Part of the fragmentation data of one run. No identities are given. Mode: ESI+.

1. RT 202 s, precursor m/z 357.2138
peak_mz   Intensity
===================
115.0460  6.3
123.1209  14.4
124.1252  4.6
140.1462  7.1
145.0538  12.1
147.0508  3.7
159.0684  30.2
173.0591  3.5
173.1198  3.7
176.0937  4.1
202.1066  61.5
203.1150  4.5
204.1141  4.2
215.0247  3.5
216.1255  100.0
217.1263  3.9
218.1384  3.9
221.1497  3.5
227.1320  3.3
228.1205  11.7
236.8702  3.6
245.1508  3.4
284.1716  4.0
305.0483  10.0
313.2020  3.4
324.2155  7.0
325.2162  3.7
355.1456  4.6

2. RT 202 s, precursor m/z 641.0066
peak_mz   Intensity
===================
201.1204  7.3
202.1186  6.5
211.1409  9.7
224.0922  9.7
234.9806  7.0
253.0828  6.3
299.1744  8.5
310.9875  6.3
384.1909  9.4
394.9802  8.9
411.1477  6.9
426.2660  6.5
517.9957  7.9
540.0226  14.2
567.0812  9.0
582.0315  6.9
602.0283  100.0
603.0290  17.3
609.2720  6.5
622.0264  9.0
624.2780  8.1
637.9790  6.6
638.1109  6.4
639.2039  10.5
641.0005  14.7

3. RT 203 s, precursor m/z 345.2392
peak_mz   Intensity
===================
114.1106  5.8
114.1318  100.0
116.9915  5.2
120.0825  22.3
175.1191  48.5
185.1033  20.4
196.0937  7.9
210.9607  7.0
213.0722  5.8
233.1602  37.0
234.1696  10.5
241.0598  5.5
258.0901  12.1
261.1051  4.8
261.1589  15.0
262.1555  7.7
267.0672  7.8
269.0265  7.4
271.1489  4.8
271.1767  11.9
283.1774  5.5
288.0420  5.0
288.2045  15.5
289.1559  8.3
304.0074  6.2
305.0461  9.2
308.0731  4.7
343.1703  5.3

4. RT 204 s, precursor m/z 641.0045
peak_mz   Intensity
===================
169.1030  7.9
196.1614  6.9
197.1264  11.6
214.1534  7.1
232.0786  6.5
242.1618  7.9
267.9690  8.4
293.1168  7.2
300.1921  16.1
304.0846  7.4
335.1575  7.2
341.2136  11.6
396.4116  8.5
398.1570  6.7
419.2178  8.1
420.9359  7.9
503.1317  7.2
539.0098  7.2
540.0095  9.3
557.9940  7.8
573.9199  7.4
584.0247  8.1
601.9660  9.8
602.0214  100.0
603.0189  14.1
605.3638  7.9
622.0019  7.7
622.0399  11.6

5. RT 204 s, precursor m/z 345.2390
peak_mz   Intensity
===================
114.1029  4.3
114.1313  100.0
115.1302  5.7
120.0866  5.7
143.1020  5.5
146.1233  3.4
175.1182  11.5
179.1139  3.7
185.1078  15.0
202.1126  6.6
207.0848  3.4
209.1097  6.7
227.1113  3.6
233.1658  13.6
235.0490  5.7
254.1602  3.7
261.1623  7.0
271.1374  6.6
271.1812  5.1
280.1079  3.4
288.2040  5.0
289.1480  4.7
292.9292  3.6
294.0559  3.8
294.9353  3.7
303.1153  3.4
305.0424  3.8
330.0799  5.0

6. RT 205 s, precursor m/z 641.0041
peak_mz   Intensity
===================
163.0775  7.7
242.1504  7.9
283.0772  7.8
297.1540  7.3
299.1745  8.7
300.1863  15.1
342.1870  6.5
366.0699  6.8
376.1013  7.5
393.9699  8.5
401.2639  7.8
427.6779  8.4
435.3030  6.7
520.6973  7.9
529.0734  7.7
544.1105  7.9
568.0585  7.2
593.1235  6.8
602.0248  100.0
603.0214  30.2
622.0405  9.4
640.9960  13.2

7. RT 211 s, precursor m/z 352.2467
peak_mz   Intensity
===================
100.1196  26.6
114.1328  83.1
115.1346  10.7
120.0427  3.2
120.0859  8.2
132.0846  16.7
169.1088  2.7
185.1051  8.4
192.1024  100.0
193.1057  14.7
205.1719  3.0
214.0536  3.0
223.0410  3.2
233.1679  14.5
253.1486  3.2
254.9319  3.3
261.1571  12.0
266.0662  3.0
285.1890  4.2
290.1586  2.7
302.2242  7.7
303.2153  3.1
306.0845  3.7
320.0322  3.0
324.0933  4.5
334.0800  3.9
335.0910  2.7
338.0634  3.4

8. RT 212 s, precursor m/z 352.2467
peak_mz   Intensity
===================
99.0988   1.7
100.1178  38.7
103.0562  2.5
107.0544  1.9
114.1322  100.0
115.1364  9.9
120.0844  9.6
121.0877  2.2
128.1102  2.3
132.0882  3.2
140.0816  2.1
149.0611  1.6
156.1033  2.4
157.1126  1.7
175.1183  7.0
185.1055  12.5
192.1033  8.9
233.1657  20.9
234.1681  4.9
253.1670  4.3
261.1598  2.4
261.1761  2.7
285.1943  6.1
289.1920  1.9
302.2206  7.7
307.0805  1.8
324.0927  1.6
335.1458  1.7

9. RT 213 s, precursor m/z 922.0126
peak_mz   Intensity
===================
163.0496  5.0
209.1084  4.2
245.1260  4.0
302.0978  19.8
303.1015  7.8
305.2581  3.9
310.1759  4.0
324.0784  7.6
332.1847  4.7
407.2253  4.5
421.1302  4.3
433.1284  5.0
439.0111  4.0
459.1283  4.1
550.9250  4.3
585.7482  4.0
622.0383  8.0
646.2292  4.3
745.1677  4.5
789.9907  6.4
802.9668  3.8
891.0562  6.3
922.0148  100.0

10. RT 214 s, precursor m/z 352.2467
peak_mz   Intensity
===================
100.1176  44.4
114.1323  100.0
115.0790  2.2
115.1358  13.9
120.0837  17.5
128.1137  2.8
134.0666  1.8
158.0952  2.8
167.0565  1.9
175.1204  26.3
185.0795  1.9
185.1043  21.4
192.1038  3.7
218.0448  1.8
233.1660  28.1
234.1668  6.5
261.1122  1.9
261.1534  3.8
271.9258  1.8
276.8723  1.8
285.1908  6.5
290.0880  2.0
302.2160  10.6
306.0870  2.0
307.1255  2.3
311.0494  2.0
334.0816  4.1
335.0953  1.8

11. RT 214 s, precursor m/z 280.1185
peak_mz   Intensity
===================
123.0442  3.4
147.0476  2.2
151.0381  5.6
151.0576  3.7
155.0644  3.0
164.0303  2.5
165.0239  4.8
165.0555  2.3
166.0537  12.5
175.0411  2.9
175.0824  2.7
177.9754  2.9
178.0162  2.4
178.0527  100.0
179.0608  8.1
191.0104  2.3
192.0672  55.9
193.0684  5.2
201.0670  2.6
218.1143  2.4
219.0311  2.7
219.0623  2.7
220.0871  2.6
234.1154  48.2
235.1200  6.6
236.0861  2.3
236.1243  2.3
257.9993  2.2

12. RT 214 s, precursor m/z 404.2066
peak_mz   Intensity
===================
116.9903  4.1
121.0404  5.3
166.0576  5.8
182.0757  5.9
197.1315  5.7
197.1736  4.2
202.1089  4.3
213.1238  14.9
220.0971  100.0
221.1010  26.3
222.1068  5.8
230.0832  4.3
232.0505  4.2
240.0528  4.1
248.0918  86.1
249.0882  8.4
256.0767  5.1
292.0854  4.9
293.0871  4.6
327.1069  5.5
333.1948  5.4
354.0961  5.3
383.1238  6.5
385.1499  53.6
386.1472  18.6
387.2438  4.3
402.0434  4.6
402.1831  4.7

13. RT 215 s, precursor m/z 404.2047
peak_mz   Intensity
===================
116.0697  5.1
129.0585  5.7
158.0711  6.7
166.0530  14.1
174.1245  4.7
178.0514  6.0
213.0721  4.9
213.1228  17.6
220.0957  100.0
221.0959  15.7
222.1049  5.6
238.1077  4.8
248.0905  52.1
249.0949  7.8
286.1630  4.6
302.0976  7.2
332.0788  4.6
338.0800  4.6
339.1425  4.9
355.1329  10.1
356.7375  5.6
357.1522  7.0
384.7674  6.7
385.1515  38.3
386.1548  6.4
387.1606  4.7
393.9538  5.0
401.1615  4.9

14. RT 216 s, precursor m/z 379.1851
peak_mz   Intensity
===================
116.1043  2.1
120.0890  2.3
137.0269  3.6
145.0497  2.2
147.0457  14.7
164.0392  2.2
166.0293  2.2
166.0558  5.9
167.0611  2.4
178.0506  30.2
179.0547  4.2
184.0978  3.7
202.1061  2.9
204.0315  2.3
204.0675  10.0
220.0990  100.0
221.1000  14.5
222.0786  11.5
223.0797  5.0
232.0610  10.7
234.1137  45.1
235.1170  2.9
235.1438  2.1
244.1301  3.3
248.0927  3.3
260.0536  2.2
318.0689  2.2
353.9555  2.3

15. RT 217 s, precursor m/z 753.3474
peak_mz   Intensity
===================
120.0872  1.7
130.0565  1.7
147.0791  14.6
148.0770  1.6
204.0694  4.9
206.0495  1.5
222.0765  5.7
223.0829  2.1
227.1031  2.6
232.0632  24.9
233.0653  4.4
244.1307  100.0
245.1345  9.2
250.0741  8.3
251.0704  2.5
252.0801  1.6
288.0876  1.9
333.1447  1.8
334.0876  1.6
335.1528  2.0
345.1439  17.1
346.1495  5.1
363.1524  11.4
364.1650  3.4
391.1979  7.1
401.1725  2.3
500.1078  1.5
622.0364  1.5

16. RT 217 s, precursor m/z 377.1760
peak_mz   Intensity
===================
102.1012  8.0
120.0890  8.1
123.1211  6.5
147.0811  6.5
166.0518  6.1
178.0518  11.7
202.1053  5.9
204.0674  17.2
206.0455  7.2
220.0632  9.8
220.0969  89.8
221.1026  6.8
222.0773  100.0
223.0823  12.4
224.0853  8.2
227.1044  16.0
232.0614  90.8
233.0611  6.5
234.1136  24.7
234.1683  5.8
244.1281  16.6
250.0748  27.5
251.0779  6.6
260.0582  10.6
260.1499  5.2
345.1470  14.8
355.2138  5.7
361.0728  6.0

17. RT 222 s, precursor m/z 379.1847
peak_mz   Intensity
===================
137.0258  5.4
151.0401  5.1
151.9787  3.5
164.0374  9.1
165.0373  4.1
166.0518  12.1
178.0521  56.3
179.0543  8.3
180.0305  3.1
192.0685  39.2
202.1167  3.2
218.0849  4.4
220.0950  6.3
222.0391  6.5
224.0487  3.3
232.1037  4.7
234.1142  100.0
235.1142  16.7
241.0577  3.1
252.0693  3.2
264.1104  3.6
303.0862  4.0
308.9413  3.2
313.2224  4.4
331.1089  4.0
331.2209  4.8
333.1638  4.0
361.0150  3.0

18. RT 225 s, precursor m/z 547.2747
peak_mz   Intensity
===================
111.0856  1.4
116.0781  6.8
144.1054  1.6
154.1648  1.6
164.0423  2.1
178.0525  47.1
179.0530  5.5
180.1425  1.6
187.1457  2.3
206.0458  100.0
207.0511  4.1
207.1531  1.4
220.9191  2.0
229.1495  3.9
263.1423  2.9
287.1840  1.4
291.1346  12.5
311.0385  1.5
319.1290  9.0
404.2107  1.5
411.9915  1.5
417.0493  2.0
428.7519  1.7
432.2112  1.4
443.1559  1.8
493.9997  2.2
531.1133  1.6
537.2189  1.4

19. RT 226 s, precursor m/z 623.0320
peak_mz   Intensity
===================
125.9958  3.8
269.9370  4.4
287.9474  4.4
289.9420  7.2
290.9271  3.3
291.9377  3.4
311.9476  3.7
329.9562  4.1
331.9529  12.1
333.9482  4.6
351.9586  8.1
353.9553  5.5
373.9648  4.1
393.9694  23.7
395.9658  4.7
413.9752  16.2
415.9717  13.6
455.9859  18.9
457.9833  6.5
475.9923  22.5
477.9883  39.5
540.0057  100.0
541.0087  11.8
558.0171  31.5
559.0185  3.8
623.0325  88.1

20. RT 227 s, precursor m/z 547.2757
peak_mz   Intensity
===================
116.0679  3.2
121.0332  4.1
136.0680  4.0
137.0547  3.7
144.1127  3.6
157.1039  3.1
161.0209  3.5
165.0672  3.2
173.1331  3.3
178.0512  36.2
206.0456  100.0
207.0555  9.3
208.0919  3.3
220.0123  3.2
229.1653  8.4
239.0443  4.2
253.1143  3.8
291.1341  15.6
319.1275  10.8
320.1276  5.0
323.1427  3.2
326.0573  3.2
326.0812  4.0
347.0894  3.2
428.1360  3.6
441.2300  3.5
545.2165  3.3
545.2738  3.9

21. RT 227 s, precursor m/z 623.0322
peak_mz   Intensity
===================
125.9956  4.8
269.9359  4.9
287.9468  4.6
289.9425  7.7
290.9281  4.0
291.9396  5.5
309.9518  4.1
311.9471  4.3
329.9587  4.7
331.9541  10.5
333.9499  4.3
351.9589  9.1
353.9548  4.0
373.9650  4.3
393.9699  22.6
395.9648  4.7
413.9753  16.6
415.9710  14.2
455.9867  19.6
457.9821  7.4
475.9928  24.6
477.9880  38.1
478.9875  5.8
540.0051  97.0
541.0089  10.7
558.0158  37.5
559.0156  4.1
623.0316  100.0

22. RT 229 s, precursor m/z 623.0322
peak_mz   Intensity
===================
125.9951  3.8
204.9758  3.7
269.9396  3.9
289.9432  5.3
290.9288  4.5
291.9389  4.4
311.9502  3.9
331.9535  12.3
333.9497  4.7
351.9599  9.2
352.9449  4.8
353.9545  5.0
373.9624  4.6
393.9699  25.5
395.9653  5.2
413.9766  18.6
415.9725  13.8
455.9857  22.5
457.9822  7.8
475.9938  24.1
477.9897  37.8
478.9846  4.7
540.0060  100.0
541.0086  13.7
558.0167  35.5
559.0199  4.4
623.0325  99.2

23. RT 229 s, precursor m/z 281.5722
peak_mz   Intensity
===================
120.0482  24.8
132.0497  8.8
134.0633  11.8
159.0596  14.6
208.0544  8.9
209.0725  13.3
213.0669  15.1
222.0625  10.9
223.0700  11.6
224.0829  14.5
226.0772  15.6
227.0782  13.3
231.0676  20.3
236.0686  15.0
237.0668  25.6
238.0728  32.8
240.0708  10.4
245.0643  32.6
251.0696  63.7
252.0766  100.0
253.0636  14.9
253.0813  16.8
255.0753  16.3
256.0833  8.6
259.0674  17.1
268.0725  21.1
273.0674  18.0
278.0581  9.8

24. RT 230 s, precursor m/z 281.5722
peak_mz   Intensity
===================
120.0491  57.1
159.0552  28.9
162.0529  16.6
171.0581  16.3
177.0684  16.8
187.0563  20.6
202.0723  17.3
202.1089  28.2
208.0603  19.5
210.0557  26.1
213.0619  20.8
223.0731  23.6
224.0601  21.0
226.0701  24.8
228.0878  19.3
231.0661  23.7
237.0656  46.6
238.0728  38.9
239.0812  16.3
245.0668  40.6
246.0708  20.2
251.0694  78.3
252.0767  100.0
253.0797  37.0
255.0778  44.7
266.0687  21.9
268.0787  23.1
273.0649  22.5

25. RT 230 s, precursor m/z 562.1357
peak_mz   Intensity
===================
187.0519  7.8
214.0736  8.7
225.0767  6.7
231.0801  10.7
255.0750  8.3
257.0525  6.9
293.0800  7.3
304.0730  8.3
332.0681  27.2
333.0714  8.9
397.0915  6.4
415.1013  8.3
426.0918  9.8
471.1118  7.6
488.1314  8.9
489.1227  6.6
490.1523  7.3
491.1453  6.8
499.1039  15.6
516.1287  22.7
517.1319  10.5
527.0999  8.5
534.1406  100.0
535.1425  35.6
536.1420  8.0
544.1227  28.2
545.1295  11.9
562.1344  17.6

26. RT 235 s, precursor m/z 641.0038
peak_mz   Intensity
===================
140.0652  11.2
229.1518  9.3
248.1835  9.6
271.0869  9.3
275.0433  7.7
287.0248  7.9
314.2231  7.9
337.1671  10.3
339.1852  16.9
359.1541  9.2
414.9748  7.9
420.0330  7.6
506.2455  7.7
518.0000  14.3
528.2438  10.5
540.0143  14.8
542.0120  8.3
562.0102  7.7
563.2724  8.5
582.0214  17.5
597.1165  7.9
602.0184  100.0
603.0210  25.0
606.8372  8.3
622.0309  25.4
622.1382  8.0
623.0092  10.2
641.0039  30.0

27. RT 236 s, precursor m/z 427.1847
peak_mz   Intensity
===================
135.1208  4.2
136.1167  3.6
145.0525  4.3
162.0799  3.9
171.0804  4.6
178.0521  55.0
179.0582  9.4
184.1349  3.6
185.0965  3.5
187.0455  3.8
192.0658  15.6
194.0437  3.9
195.1158  4.2
202.1129  5.7
203.1449  3.5
232.0952  4.2
233.0227  3.6
234.1145  100.0
235.1155  16.7
246.1523  3.7
257.0427  3.9
266.0803  44.0
267.0869  8.4
285.1774  3.4
293.0692  5.7
309.0876  6.0
383.1295  4.2
408.0997  4.7

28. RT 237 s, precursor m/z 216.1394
peak_mz   Intensity
===================
118.0707  0.7
119.0812  0.7
130.0683  2.3
136.1294  0.9
145.0487  0.9
147.0457  0.9
147.0716  0.8
158.0667  0.7
159.0704  59.1
160.0742  10.5
172.0753  8.6
173.0837  2.6
173.1322  1.0
174.0891  1.2
185.0811  0.9
186.0725  4.3
187.0593  1.3
214.0711  3.2
216.1392  100.0

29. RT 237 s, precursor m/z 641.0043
peak_mz   Intensity
===================
147.0457  9.7
213.1187  14.6
220.0593  9.2
221.0302  11.3
234.0625  8.5
241.1277  11.6
266.0791  15.6
297.9998  13.5
299.1656  14.3
333.2006  9.3
347.9998  11.1
358.1566  9.2
378.1325  14.2
408.1751  9.3
434.0663  9.2
437.1205  9.0
509.0598  10.0
517.9995  10.8
533.1699  11.9
540.0364  17.9
545.1644  8.7
578.0872  8.5
601.8726  9.8
602.0256  100.0
604.0287  9.5
623.0140  14.0
623.2263  12.7
637.9487  8.9

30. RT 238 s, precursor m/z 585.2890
peak_mz   Intensity
===================
101.0743  1.7
107.0536  1.9
116.0757  5.8
178.0492  10.4
192.0608  1.9
213.1243  100.0
214.1252  6.3
223.1336  1.5
232.0980  37.6
233.1010  5.8
234.1124  69.0
235.1174  3.1
262.1075  27.1
263.1151  4.7
266.0867  1.9
277.0848  3.6
281.9862  1.7
284.1855  1.8
289.0646  1.8
292.1961  1.5
317.1907  1.7
318.1850  2.7
345.1760  8.3
373.1848  1.5
375.1984  3.9
467.1927  1.7
473.5356  2.0
558.0021  4.3

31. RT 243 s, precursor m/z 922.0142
peak_mz   Intensity
===================
171.0737  5.6
185.0964  4.7
222.0887  5.0
271.0722  4.5
298.1751  4.2
299.0531  4.7
304.1052  4.4
320.1650  4.1
322.1025  4.5
333.1663  5.6
337.1044  4.9
356.0737  4.8
421.2004  4.2
450.2438  4.0
519.2861  4.4
534.2896  4.1
554.0716  4.2
622.0272  8.6
623.0034  4.0
644.0189  5.5
661.2757  4.5
681.2467  4.1
692.3571  4.1
704.2830  4.9
823.1698  4.9
922.0134  100.0

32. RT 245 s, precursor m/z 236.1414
peak_mz   Intensity
===================
125.0975  8.3
134.0957  4.9
136.0543  21.2
138.0541  15.9
142.1251  100.0
143.1313  5.5
173.0295  6.4
181.9032  6.0
188.9173  5.6
197.1211  6.5
203.9462  5.4

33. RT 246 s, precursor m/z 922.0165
peak_mz   Intensity
===================
175.0368  6.6
213.1555  5.2
223.0723  6.9
230.0950  5.1
239.0872  6.5
244.1201  5.2
264.1166  5.6
304.1667  6.7
312.0826  6.7
321.9277  6.5
410.2430  5.1
441.4638  4.9
443.1116  4.9
443.2558  5.2
447.1351  11.6
504.1197  5.4
557.2218  4.9
557.3013  4.9
565.9770  6.0
590.1763  6.5
607.4473  6.5
611.5527  6.8
622.0474  6.9
644.0105  6.0
838.2680  6.1
908.3513  5.0
922.0143  100.0

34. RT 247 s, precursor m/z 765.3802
peak_mz   Intensity
===================
136.0820  2.9
147.0808  17.2
203.0686  2.7
227.1088  3.5
231.1548  3.0
244.1302  100.0
245.1318  13.5
268.0977  52.7
269.0980  4.1
269.1254  3.1
270.0999  3.2
296.0934  56.0
297.0990  18.5
333.3665  2.7
339.1437  2.7
357.2065  4.1
379.1542  3.3
380.1631  3.0
381.1685  2.8
403.1357  2.6
409.1757  23.0
410.1863  5.9
467.5476  3.2
521.1196  2.9
522.2644  4.1
621.9948  3.0
693.2269  3.1
701.2352  2.8

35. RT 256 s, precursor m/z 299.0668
peak_mz   Intensity
===================
95.0944   3.6
107.0587  3.5
107.0882  4.4
109.1067  3.4
123.1163  5.2
136.1194  4.2
171.1103  3.5
181.1396  4.5
188.0241  3.5
195.0812  3.4
197.1054  4.2
202.1057  11.3
203.1105  6.6
209.0886  3.7
212.0580  23.1
215.2054  3.7
216.1187  4.0
227.1441  3.4
243.0752  9.1
244.0508  11.4
245.1511  3.9
255.0701  3.8
259.1703  3.5
264.0762  3.4
271.0714  29.0
272.0675  4.2
289.0595  3.5
299.0668  100.0

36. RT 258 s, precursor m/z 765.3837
peak_mz   Intensity
===================
166.0526  29.4
167.0498  3.5
194.9307  2.2
211.1455  3.6
217.1281  2.6
249.0869  27.3
250.0899  5.6
263.1411  48.7
264.1459  4.1
277.0804  100.0
277.2085  2.2
278.0867  14.1
279.0899  3.8
280.0918  2.1
311.1892  2.5
345.1334  2.9
346.1495  3.5
362.1689  9.1
363.1753  2.9
373.1400  3.8
376.2269  3.1
390.1127  3.1
390.1674  51.1
391.1721  15.4
503.2517  3.5
602.0206  4.1
690.1066  2.2
722.9867  2.8

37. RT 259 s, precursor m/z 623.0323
peak_mz   Intensity
===================
125.9952  3.3
269.9367  3.5
287.9488  5.4
289.9419  8.1
290.9275  5.2
291.9377  4.3
311.9462  4.2
329.9561  4.3
331.9528  14.9
333.9467  3.7
351.9587  8.7
353.9543  4.4
373.9655  3.9
393.9696  23.1
395.9658  5.0
411.9793  3.3
413.9761  16.3
415.9718  14.1
455.9865  18.4
457.9855  6.4
475.9930  25.7
477.9879  40.1
478.9868  5.4
540.0053  100.0
541.0080  12.9
558.0167  33.3
623.0321  88.5

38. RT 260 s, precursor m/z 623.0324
peak_mz   Intensity
===================
269.9369  4.8
287.9495  4.1
289.9424  5.0
290.9283  4.0
291.9383  4.0
331.9532  11.4
351.9570  6.8
353.9551  4.3
373.9624  4.7
391.9757  3.7
393.9700  20.6
395.9649  3.5
413.9760  11.2
415.9726  13.2
455.9874  18.1
457.9836  5.4
475.9943  18.4
477.9899  33.5
478.9922  4.4
540.0057  97.2
541.0084  10.2
558.0168  29.1
559.0164  3.5
623.0314  100.0

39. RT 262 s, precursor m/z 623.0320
peak_mz   Intensity
===================
289.9431  7.8
291.9384  3.9
309.9491  4.1
331.9541  12.2
351.9569  7.1
352.9457  3.7
353.9565  4.3
373.9643  5.0
393.9688  21.0
413.9760  13.6
415.9719  14.2
455.9880  16.6
457.9825  6.0
475.9917  21.6
477.9889  37.1
478.9893  4.0
540.0061  98.2
541.0065  11.4
558.0164  33.4
559.0206  4.0
623.0312  100.0

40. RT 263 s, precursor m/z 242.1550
peak_mz   Intensity
===================
118.0864  1.0
130.0722  2.8
144.0859  1.7
145.0582  1.9
146.0643  1.2
158.0605  2.7
159.0703  73.3
160.0760  11.8
161.0847  1.1
167.1015  1.0
172.0773  85.8
173.0826  19.4
174.0871  3.5
177.0453  2.1
177.0759  1.1
184.0730  6.5
185.0805  2.1
186.0923  4.9
187.0943  1.5
188.1044  0.9
197.0828  0.9
198.0923  1.4
199.0996  6.3
200.1064  3.3
200.1408  2.2
212.1122  1.2
240.1319  0.9
242.1546  100.0

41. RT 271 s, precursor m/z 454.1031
peak_mz   Intensity
===================
313.0810  1.5
314.0908  1.0
327.0928  1.5
339.0981  1.8
342.0856  21.2
343.0867  4.7
355.0977  1.6
367.0976  1.5
382.0854  1.1
383.0924  1.6
394.0801  2.2
399.1144  1.1
410.0753  1.5
411.0385  2.1
411.0840  37.5
412.0881  10.9
424.0870  2.6
426.1073  100.0
427.1098  25.2
428.1154  3.6
439.0777  1.1
441.0974  1.3
454.1024  93.6

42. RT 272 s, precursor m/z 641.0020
peak_mz   Intensity
===================
141.0698  9.0
142.9434  11.3
192.1075  10.3
231.1356  9.3
295.1045  8.8
329.2128  9.3
332.1502  10.6
338.2940  8.7
375.2038  11.9
376.1501  10.5
376.6939  9.2
378.9680  9.7
406.9385  10.5
425.0897  9.8
437.1580  9.2
439.0133  8.7
454.1176  12.8
511.1736  9.7
511.3107  10.0
513.0196  10.8
562.0352  11.6
602.0256  100.0
603.0151  15.1
619.8458  10.3
640.9990  18.8

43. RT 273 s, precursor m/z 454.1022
peak_mz   Intensity
===================
272.0632  1.4
291.0658  1.2
315.0939  1.7
339.2387  1.1
342.0866  29.4
343.0883  4.5
355.0922  2.7
366.0866  1.8
367.0927  2.4
369.0736  1.4
370.0822  1.4
383.0911  2.9
398.1038  2.3
399.0934  1.1
410.0771  3.4
411.0823  42.2
412.0876  11.2
413.0883  1.7
424.0914  5.2
425.1042  1.4
426.1070  100.0
427.1074  34.1
428.1109  5.3
439.0779  2.9
440.0787  1.1
441.0934  6.5
442.0969  1.1
454.1024  82.4

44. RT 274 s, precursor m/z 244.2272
peak_mz   Intensity
===================
95.0945   1.7
96.0829   1.7
117.0615  2.9
146.0589  1.7
154.0739  1.6
154.1622  1.6
158.0659  3.5
159.0706  25.3
160.0749  2.9
168.0829  8.3
169.0835  3.4
172.0762  6.4
173.0822  4.1
183.0671  3.3
184.0773  100.0
184.1281  2.1
184.9423  1.8
185.0844  59.0
186.0898  36.9
187.0941  2.1
196.2061  9.0
198.0518  2.2
198.0898  2.2
199.1007  2.5
208.2040  4.7
209.2095  2.6
226.2189  9.9
242.1548  67.8

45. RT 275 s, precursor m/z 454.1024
peak_mz   Intensity
===================
109.0713  6.7
147.0683  5.6
173.1345  9.4
186.0988  5.6
191.0864  6.2
202.1080  9.1
235.1176  9.0
253.2065  6.5
255.1258  8.2
264.9426  6.8
273.1550  5.8
315.0790  5.8
315.1539  5.6
339.0913  6.2
342.0841  19.0
389.2085  6.0
411.0781  33.6
412.0772  6.9
413.1965  6.6
419.2832  8.1
424.1107  7.1
425.0946  6.1
426.1075  100.0
427.0584  6.1
427.1133  23.5
428.1208  7.7
441.0977  6.5
454.1028  96.0

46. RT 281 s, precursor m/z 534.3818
peak_mz   Intensity
===================
105.0791  7.0
145.0250  7.7
147.1116  9.6
171.1561  6.6
175.0267  7.7
185.1637  11.2
196.1652  8.9
213.1588  8.9
214.1819  51.4
215.1945  6.6
227.1698  9.1
242.1787  51.8
243.1803  11.9
246.1802  11.4
250.1777  100.0
251.1915  8.2
253.1633  22.3
270.2010  19.1
341.2413  31.4
342.2641  8.5
345.2582  8.9
373.2431  8.9
391.0845  8.1
484.3290  9.0
501.3585  9.6
531.3364  6.6
532.3047  6.7
534.3860  9.8

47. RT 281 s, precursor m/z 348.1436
peak_mz   Intensity
===================
138.0269  4.4
147.0461  4.7
171.0124  5.2
173.1015  4.8
206.9869  5.3
216.1207  4.4
219.0794  4.6
219.1739  5.1
231.0835  5.1
237.0745  4.7
245.1435  6.3
268.0225  5.5
314.2581  4.5
332.1815  4.7
332.9985  7.4
348.1429  100.0

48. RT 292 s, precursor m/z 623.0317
peak_mz   Intensity
===================
125.9938  4.0
269.9368  4.7
274.9327  3.7
287.9456  5.5
289.9446  5.9
290.9274  4.1
291.9381  4.0
309.9504  3.4
311.9492  4.0
329.9562  3.6
331.9535  12.2
351.9591  12.0
353.9538  4.7
373.9629  4.0
393.9695  23.4
395.9666  4.6
413.9750  15.3
415.9709  13.7
455.9861  19.6
457.9810  6.8
475.9917  20.9
477.9872  38.9
478.9865  4.2
540.0052  100.0
541.0059  10.9
558.0150  34.0
559.0162  4.1
623.0321  97.5

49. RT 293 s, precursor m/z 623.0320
peak_mz   Intensity
===================
269.9388  4.0
287.9485  4.9
289.9441  7.7
290.9276  4.5
291.9374  4.7
329.9591  4.0
331.9531  12.2
333.9469  4.1
351.9594  10.3
353.9565  5.7
373.9629  4.1
393.9706  22.6
395.9663  4.4
413.9746  17.7
415.9720  13.9
455.9878  19.2
457.9832  6.9
475.9940  23.9
477.9885  41.5
478.9897  5.2
540.0056  100.0
541.0077  12.8
558.0178  37.1
559.0173  4.6
623.0333  94.7

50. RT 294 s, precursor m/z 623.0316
peak_mz   Intensity
===================
125.9960  3.7
267.9409  3.9
269.9365  4.1
287.9463  4.9
289.9425  8.8
290.9291  5.8
291.9379  4.6
292.9223  3.6
329.9588  4.0
331.9514  13.6
333.9493  3.4
351.9599  8.5
353.9565  5.2
373.9640  4.0
393.9704  24.1
395.9670  3.9
413.9749  15.2
415.9715  12.3
455.9864  20.2
457.9828  6.6
475.9937  22.5
477.9881  39.8
478.9896  4.9
540.0060  100.0
541.0076  11.9
558.0169  33.0
559.0235  4.4
623.0316  89.2

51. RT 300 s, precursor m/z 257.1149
peak_mz   Intensity
===================
96.1005   23.3
105.0742  18.0
121.1078  13.9
135.1223  18.0
144.0855  13.2
158.0706  27.9
159.0689  65.9
172.0794  100.0
173.0860  40.1
174.0931  16.6
177.0731  13.0
180.1744  19.9
198.0923  14.4
250.1391  13.9

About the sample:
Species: Trachymyrmex septentrionalis
Acquired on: impact
Treatment: control (PBS)
Extract: dichloromethane-methanol 2:1
Data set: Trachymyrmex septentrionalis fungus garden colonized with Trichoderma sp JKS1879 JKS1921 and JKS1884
